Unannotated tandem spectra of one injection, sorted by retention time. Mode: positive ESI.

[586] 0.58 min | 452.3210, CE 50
<pre>
89.0599 [100]
91.8677 [83]
121.0854 [67]
147.8363 [69]
</pre>

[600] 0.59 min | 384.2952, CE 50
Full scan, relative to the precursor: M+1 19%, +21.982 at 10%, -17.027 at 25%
<pre>
51.0954 [100]
51.6126 [77]
75.7579 [97]
175.0073 [90]
</pre>

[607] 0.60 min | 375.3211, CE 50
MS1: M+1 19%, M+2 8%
<pre>
65.0043 [95]
79.9453 [100]
156.6474 [99]
</pre>

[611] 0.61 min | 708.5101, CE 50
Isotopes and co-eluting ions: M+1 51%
<pre>
128.1694 [12]
327.0767 [78]
383.1395 [64]
439.2031 [65]
495.2666 [100]
551.3259 [90]
607.3908 [46]
</pre>

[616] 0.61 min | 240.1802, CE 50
<pre>
54.1951 [99]
100.5995 [89]
112.2434 [83]
134.6418 [79]
139.4926 [81]
171.7183 [86]
173.3928 [100]
210.2904 [79]
</pre>

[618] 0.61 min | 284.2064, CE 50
<pre>
59.4438 [87]
94.9214 [100]
157.8168 [79]
157.8336 [82]
</pre>

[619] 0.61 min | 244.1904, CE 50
<pre>
88.7518 [93]
117.5118 [100]
206.6918 [90]
</pre>

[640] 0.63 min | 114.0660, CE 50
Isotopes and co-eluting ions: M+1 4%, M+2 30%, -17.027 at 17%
<pre>
44.0494 [79]
114.0664 [100]
</pre>

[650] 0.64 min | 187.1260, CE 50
<pre>
48.0317 [80]
48.9187 [85]
54.1006 [81]
69.5546 [93]
70.7755 [86]
71.5724 [100]
80.5662 [85]
119.9752 [86]
</pre>

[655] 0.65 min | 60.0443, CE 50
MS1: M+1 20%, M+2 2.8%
<pre>
42.0338 [1]
43.0178 [36]
60.0443 [100]
</pre>

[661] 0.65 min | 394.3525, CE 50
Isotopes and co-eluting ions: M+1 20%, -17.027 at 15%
<pre>
134.0971 [50]
323.2581 [79]
375.4348 [52]
394.3480 [100]
</pre>

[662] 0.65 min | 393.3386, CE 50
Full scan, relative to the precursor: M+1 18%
<pre>
53.7164 [16]
69.8735 [16]
78.5520 [18]
87.8789 [18]
228.4187 [18]
251.1663 [30]
322.2531 [100]
323.5396 [21]
</pre>

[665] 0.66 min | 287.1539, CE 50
<pre>
81.0698 [39]
97.0051 [45]
143.1707 [18]
177.0672 [84]
180.0807 [100]
181.0900 [26]
198.1432 [21]
</pre>

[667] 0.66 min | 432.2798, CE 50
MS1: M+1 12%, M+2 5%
<pre>
80.3308 [98]
96.5567 [90]
105.3671 [76]
181.8794 [100]
319.5434 [87]
341.8711 [94]
385.0675 [93]
</pre>

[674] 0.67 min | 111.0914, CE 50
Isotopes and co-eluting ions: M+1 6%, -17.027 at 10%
<pre>
70.0650 [15]
111.0916 [100]
</pre>

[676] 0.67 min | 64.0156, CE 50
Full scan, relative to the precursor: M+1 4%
<pre>
46.8859 [100]
54.0758 [90]
</pre>

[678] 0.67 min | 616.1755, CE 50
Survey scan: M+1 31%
<pre>
96.0440 [15]
144.1438 [15]
282.2819 [16]
292.9025 [16]
350.0654 [16]
497.1420 [64]
498.1534 [77]
557.1591 [87]
616.1738 [100]
</pre>

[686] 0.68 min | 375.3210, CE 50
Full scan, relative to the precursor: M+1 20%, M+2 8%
<pre>
66.5668 [94]
68.3290 [100]
90.5799 [95]
117.7913 [88]
134.8972 [91]
302.0840 [89]
312.4977 [94]
</pre>

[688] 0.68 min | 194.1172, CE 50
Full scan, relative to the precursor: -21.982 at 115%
<pre>
58.0653 [17]
107.0490 [32]
135.0438 [100]
194.1183 [57]
</pre>

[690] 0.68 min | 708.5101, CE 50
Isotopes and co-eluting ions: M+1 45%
<pre>
90.1042 [6]
133.1754 [7]
251.0467 [11]
303.0067 [6]
327.0778 [84]
383.1394 [71]
439.2044 [63]
495.2658 [100]
551.3279 [84]
607.3933 [35]
</pre>

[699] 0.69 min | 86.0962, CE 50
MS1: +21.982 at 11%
<pre>
64.8288 [42]
86.0967 [100]
</pre>

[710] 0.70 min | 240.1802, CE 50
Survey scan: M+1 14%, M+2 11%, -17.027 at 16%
<pre>
88.6690 [93]
104.0390 [90]
116.4308 [89]
129.1100 [96]
174.3135 [100]
205.7179 [94]
</pre>

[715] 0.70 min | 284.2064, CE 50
<pre>
147.7958 [100]
149.7328 [99]
158.6413 [90]
178.3518 [90]
255.5913 [93]
</pre>

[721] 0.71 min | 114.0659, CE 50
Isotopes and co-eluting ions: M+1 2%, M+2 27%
<pre>
44.0494 [92]
114.0658 [100]
</pre>

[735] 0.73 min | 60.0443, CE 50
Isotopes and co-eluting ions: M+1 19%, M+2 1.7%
<pre>
42.0338 [1]
43.0178 [36]
60.0443 [100]
</pre>

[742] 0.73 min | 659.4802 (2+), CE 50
<pre>
152.6880 [75]
195.3083 [75]
228.4255 [100]
429.5556 [76]
506.2326 [89]
573.3000 [90]
</pre>

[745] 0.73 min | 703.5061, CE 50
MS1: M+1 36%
<pre>
85.1013 [26]
89.0597 [100]
133.0865 [27]
199.3503 [25]
</pre>

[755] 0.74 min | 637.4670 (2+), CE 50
<pre>
132.3500 [45]
133.0861 [100]
177.1121 [72]
192.9865 [40]
297.2457 [41]
327.9402 [45]
514.5385 [48]
1058.9641 [48]
</pre>

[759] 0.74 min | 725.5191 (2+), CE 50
<pre>
177.1122 [100]
195.9542 [89]
335.6020 [94]
396.6730 [92]
627.3220 [85]
1019.8050 [86]
1149.0989 [84]
</pre>

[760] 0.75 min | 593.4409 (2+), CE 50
<pre>
133.0860 [100]
283.8054 [57]
502.8595 [65]
748.3638 [63]
868.6339 [58]
</pre>

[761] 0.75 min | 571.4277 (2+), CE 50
<pre>
133.0863 [100]
180.8619 [55]
218.5845 [53]
282.6097 [65]
468.5067 [61]
660.5513 [72]
</pre>

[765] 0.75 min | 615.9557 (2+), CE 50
<pre>
133.0858 [18]
183.9195 [16]
211.6009 [11]
294.3406 [13]
370.0435 [13]
386.9242 [12]
483.1315 [18]
497.1432 [38]
498.1502 [93]
557.1623 [100]
831.4198 [13]
981.3616 [15]
986.2887 [12]
</pre>

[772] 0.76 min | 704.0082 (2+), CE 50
<pre>
147.2944 [78]
200.7943 [83]
214.1699 [93]
738.7189 [93]
980.8131 [100]
</pre>

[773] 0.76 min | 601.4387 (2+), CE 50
<pre>
133.0867 [95]
154.7201 [100]
350.1704 [92]
677.9639 [80]
</pre>

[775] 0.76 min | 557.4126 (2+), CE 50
<pre>
133.0858 [100]
151.4862 [72]
200.6031 [80]
400.2600 [75]
432.0617 [80]
513.9571 [83]
607.0975 [77]
863.9141 [86]
</pre>

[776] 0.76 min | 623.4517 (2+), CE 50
<pre>
133.0861 [100]
383.9220 [73]
397.1242 [61]
1109.2678 [78]
</pre>

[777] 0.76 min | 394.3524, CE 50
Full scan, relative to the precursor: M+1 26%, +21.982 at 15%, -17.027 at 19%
<pre>
57.0700 [100]
71.0853 [48]
89.0595 [85]
137.1091 [35]
170.0824 [30]
185.7781 [34]
</pre>

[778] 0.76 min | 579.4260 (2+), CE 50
<pre>
338.3014 [92]
374.4076 [100]
</pre>

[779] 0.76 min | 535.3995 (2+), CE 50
<pre>
261.0215 [96]
261.2097 [84]
818.0947 [96]
1032.5601 [100]
</pre>

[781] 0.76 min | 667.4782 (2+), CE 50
<pre>
169.2072 [83]
207.4682 [82]
231.8055 [85]
329.7304 [81]
445.6375 [100]
706.7599 [83]
1157.7535 [90]
</pre>

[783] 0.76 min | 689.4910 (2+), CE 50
<pre>
240.3603 [97]
268.4729 [92]
931.0028 [100]
</pre>

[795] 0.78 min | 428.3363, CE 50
<pre>
55.0833 [62]
95.0856 [65]
371.7358 [100]
401.0177 [66]
</pre>

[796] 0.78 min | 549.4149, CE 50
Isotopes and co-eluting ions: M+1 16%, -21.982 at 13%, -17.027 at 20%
<pre>
63.3072 [50]
78.6530 [47]
80.1628 [54]
89.0598 [100]
157.8731 [57]
158.4683 [45]
181.3803 [50]
245.4891 [46]
518.6534 [53]
</pre>

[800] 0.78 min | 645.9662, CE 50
<pre>
89.0600 [98]
124.0809 [61]
133.0860 [100]
232.2193 [66]
363.9131 [55]
426.0931 [67]
454.2842 [67]
610.1079 [65]
</pre>

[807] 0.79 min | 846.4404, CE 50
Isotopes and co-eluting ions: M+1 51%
<pre>
91.0549 [8]
107.0857 [29]
119.0854 [100]
135.0809 [22]
</pre>

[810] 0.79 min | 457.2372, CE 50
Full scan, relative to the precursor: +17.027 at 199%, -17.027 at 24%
<pre>
75.4659 [15]
92.1499 [18]
119.0856 [100]
246.2049 [20]
382.2974 [16]
</pre>

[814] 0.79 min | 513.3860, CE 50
<pre>
66.4871 [62]
77.5263 [54]
88.1399 [47]
89.0595 [100]
111.4306 [50]
126.2132 [67]
257.3724 [51]
</pre>

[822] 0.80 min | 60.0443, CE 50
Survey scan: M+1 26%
<pre>
42.0338 [1]
43.0178 [35]
60.0443 [100]
</pre>

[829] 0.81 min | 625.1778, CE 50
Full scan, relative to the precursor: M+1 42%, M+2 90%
<pre>
136.0698 [6]
265.8019 [6]
315.1677 [6]
463.0900 [18]
477.1063 [9]
478.1134 [15]
490.1141 [11]
491.1181 [32]
492.1259 [29]
493.1356 [100]
505.1356 [25]
506.1431 [31]
507.1404 [15]
534.1397 [8]
547.1470 [14]
551.1412 [42]
552.1484 [59]
565.1552 [62]
566.1628 [21]
610.1701 [10]
625.1749 [39]
</pre>

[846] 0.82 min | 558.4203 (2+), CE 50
<pre>
126.6645 [78]
164.9684 [100]
282.9235 [95]
</pre>

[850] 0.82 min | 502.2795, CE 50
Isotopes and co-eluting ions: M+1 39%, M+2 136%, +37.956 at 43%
<pre>
88.0758 [86]
109.8851 [29]
119.0856 [100]
135.0812 [31]
212.1526 [30]
245.7533 [27]
248.8006 [26]
</pre>

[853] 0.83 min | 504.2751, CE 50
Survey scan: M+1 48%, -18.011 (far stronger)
<pre>
54.9306 [12]
86.7387 [13]
88.1965 [13]
119.0855 [100]
493.8584 [15]
</pre>

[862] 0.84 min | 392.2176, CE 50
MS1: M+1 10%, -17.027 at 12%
<pre>
50.9198 [89]
102.9459 [98]
199.9643 [100]
255.1120 [93]
270.3047 [86]
376.4178 [88]
</pre>

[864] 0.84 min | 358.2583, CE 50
<pre>
54.8500 [84]
59.6092 [81]
62.6080 [81]
82.1981 [90]
133.9471 [92]
204.3716 [79]
207.4326 [80]
228.4299 [100]
</pre>

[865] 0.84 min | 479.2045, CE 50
<pre>
92.0255 [20]
297.1243 [24]
405.1637 [37]
465.1859 [100]
</pre>

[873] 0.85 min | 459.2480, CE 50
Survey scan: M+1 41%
<pre>
54.2167 [14]
54.8197 [12]
82.5964 [12]
94.3383 [12]
119.0856 [100]
154.9234 [12]
219.1977 [13]
</pre>

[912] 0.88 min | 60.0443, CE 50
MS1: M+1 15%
<pre>
42.0338 [1]
43.0178 [37]
60.0443 [100]
</pre>

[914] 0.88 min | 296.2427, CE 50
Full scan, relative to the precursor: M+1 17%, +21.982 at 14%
<pre>
59.0491 [100]
60.2539 [23]
62.6520 [22]
170.6930 [22]
276.6943 [24]
</pre>

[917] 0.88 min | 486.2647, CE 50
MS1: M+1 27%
<pre>
71.7597 [28]
108.7762 [30]
119.0861 [100]
123.3970 [27]
207.0453 [28]
242.6517 [29]
309.4261 [31]
414.6396 [29]
458.9099 [29]
479.5918 [31]
</pre>

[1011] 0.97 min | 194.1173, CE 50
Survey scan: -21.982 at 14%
<pre>
58.0651 [29]
107.0491 [24]
135.0439 [100]
194.1172 [63]
</pre>

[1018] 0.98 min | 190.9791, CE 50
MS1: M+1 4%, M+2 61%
<pre>
66.5030 [34]
89.2740 [43]
97.7088 [37]
105.9630 [100]
122.7695 [33]
138.1207 [33]
150.5300 [42]
164.3828 [37]
</pre>

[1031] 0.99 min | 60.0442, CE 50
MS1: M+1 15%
<pre>
42.0337 [2]
43.0178 [37]
60.0443 [100]
</pre>

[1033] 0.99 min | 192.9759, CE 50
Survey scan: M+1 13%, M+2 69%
<pre>
46.4732 [67]
47.6599 [62]
61.6343 [60]
64.1375 [61]
77.7723 [61]
107.9600 [100]
147.4408 [61]
184.3322 [62]
</pre>

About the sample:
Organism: Homo sapiens (uninfected)
Instrument: Thermo Orbitrap Exploris 240
Time: 12 h
Material: red blood cells
Treatment: vehicle (DMSO)
Health: uninfected
Sample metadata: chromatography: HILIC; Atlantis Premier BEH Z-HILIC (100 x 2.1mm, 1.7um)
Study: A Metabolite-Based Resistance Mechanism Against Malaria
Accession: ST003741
